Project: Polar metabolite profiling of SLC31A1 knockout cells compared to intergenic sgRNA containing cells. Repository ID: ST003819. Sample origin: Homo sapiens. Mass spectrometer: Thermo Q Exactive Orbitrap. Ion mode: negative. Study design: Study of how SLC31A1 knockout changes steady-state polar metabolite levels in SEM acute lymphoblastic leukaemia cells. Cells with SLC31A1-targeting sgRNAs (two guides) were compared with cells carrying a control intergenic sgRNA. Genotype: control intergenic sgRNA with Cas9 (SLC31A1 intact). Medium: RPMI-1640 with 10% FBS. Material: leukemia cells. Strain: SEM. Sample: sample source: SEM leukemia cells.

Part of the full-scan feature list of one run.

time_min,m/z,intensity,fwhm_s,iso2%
16.81,154.960,1.5e5,138,-
16.85,94.993,3.5e5,33,-
16.87,116.928,7.5e5,7,-
16.97,94.993,3.7e5,13,-
16.97,231.974,2.6e5,19,-
16.97,392.864,1.1e5,123,-
16.97,174.962,9.2e4,123,-
17.01,116.928,7.1e5,6,-
17.03,268.010,9.2e4,17,-
17.05,313.931,1.8e5,86,-
17.05,261.966,1.2e5,16,-
17.07,250.948,2.2e5,134,-
17.09,235.954,1.1e5,105,-
17.15,314.886,2.0e5,124,-
17.23,138.020,4.3e5,17,-
17.27,172.970,1.4e5,135,-
17.47,116.928,5.4e5,21,-
17.51,94.993,3.9e5,5,-
17.55,138.020,3.8e5,10,-
17.59,254.919,1.5e5,114,-
17.65,354.879,1.1e5,60,-
17.75,94.993,4.4e5,16,-
17.75,122.968,3.2e5,19,-
17.75,310.878,1.0e5,16,-
17.75,376.861,9.4e4,47,-
17.75,127.999,8.7e4,59,-
17.77,350.871,1.1e5,10,-
17.81,384.876,8.7e4,7,-
17.86,144.975,3.7e5,7,-
17.87,80.012,7.8e5,6,-
17.87,138.020,4.2e5,70,-
17.89,145.983,3.3e5,4,-
17.95,895.373,2.0e5,24,-
17.99,838.063,2.5e5,25,-
17.99,246.930,1.9e5,29,-
17.99,134.973,1.7e5,7,-
17.99,683.777,9.3e4,9,-
18.01,789.408,3.7e5,28,-
18.01,838.397,1.5e5,10,-
18.01,845.231,1.2e5,20,-
18.03,767.418,3.1e5,27,-
18.03,163.014,2.2e5,14,-
18.03,873.384,2.0e5,21,-
18.03,683.443,1.9e5,29,-
18.03,229.022,1.8e5,14,-
18.03,101.989,1.6e5,21,-
18.03,227.966,1.2e5,28,-
18.03,123.003,1.1e5,21,-
18.03,838.731,1.0e5,12,-
18.03,180.926,8.8e4,10,-
18.03,295.037,8.5e4,6,-
18.05,416.899,3.2e5,17,-
18.05,860.053,2.1e5,27,-
18.05,416.947,2.0e5,19,-
18.05,180.958,1.8e5,34,-
18.05,560.818,1.8e5,18,-
18.05,91.639,1.6e5,9,-
18.05,454.351,1.5e5,14,-
18.05,82.973,1.1e5,20,-
18.07,82.975,6.1e5,20,-
18.07,758.759,4.0e5,14,-
18.07,190.943,3.5e5,20,-
18.07,124.001,3.2e5,16,-
18.07,666.282,2.7e5,17,-
18.07,970.689,2.6e5,16,-
18.07,792.245,2.4e5,6,-
18.07,164.978,2.2e5,7,-
18.07,188.948,1.8e5,9,-
18.07,168.962,1.5e5,21,-
18.07,386.881,1.4e5,17,-
18.07,225.969,1.3e5,20,-
18.07,878.214,1.2e5,17,-
18.07,384.876,1.1e5,13,-
18.07,102.990,1.0e5,27,-
18.09,272.921,1.4e6,20,-
18.09,453.850,1.0e6,14,-
18.09,204.971,9.8e5,21,-
18.09,771.748,9.7e5,21,-
18.09,270.942,7.1e5,18,-
18.09,507.835,5.7e5,15,-
18.09,246.942,4.7e5,16,-
18.09,228.943,4.7e5,8,-
18.09,654.789,2.8e5,14,-
18.09,294.920,2.5e5,13,-
18.09,931.697,2.5e5,16,-
18.09,739.261,2.3e5,14,-
18.09,306.922,2.3e5,18,-
18.09,482.871,2.2e5,16,-
18.09,613.301,2.1e5,17,-
18.09,772.250,1.8e5,20,-
18.09,268.939,1.5e5,17,-
18.09,313.918,1.5e5,17,-
18.09,478.857,1.4e5,16,-
18.09,156.955,1.3e5,18,-
18.09,817.401,1.3e5,20,-
18.09,767.753,1.2e5,20,-
18.09,402.884,1.2e5,16,-
18.09,222.927,8.4e4,12,-
18.11,314.900,1.4e6,15,-
18.11,368.384,8.9e5,14,-
